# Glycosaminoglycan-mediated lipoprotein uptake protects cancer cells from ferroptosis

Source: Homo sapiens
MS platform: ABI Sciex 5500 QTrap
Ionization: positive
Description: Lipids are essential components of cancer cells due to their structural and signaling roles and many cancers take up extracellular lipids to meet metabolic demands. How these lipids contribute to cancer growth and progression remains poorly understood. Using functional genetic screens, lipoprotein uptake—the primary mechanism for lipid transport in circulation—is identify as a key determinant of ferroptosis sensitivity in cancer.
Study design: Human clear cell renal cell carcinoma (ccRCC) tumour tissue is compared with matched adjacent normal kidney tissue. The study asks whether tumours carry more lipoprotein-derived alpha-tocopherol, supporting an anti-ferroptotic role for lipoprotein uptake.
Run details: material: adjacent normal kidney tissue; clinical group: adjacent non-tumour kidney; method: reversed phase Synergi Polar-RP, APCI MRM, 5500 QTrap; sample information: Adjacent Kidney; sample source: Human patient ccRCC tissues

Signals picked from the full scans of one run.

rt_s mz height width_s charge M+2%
444 91.000 1.6e2 4 - -
613 161.000 1.2e2 3 - -
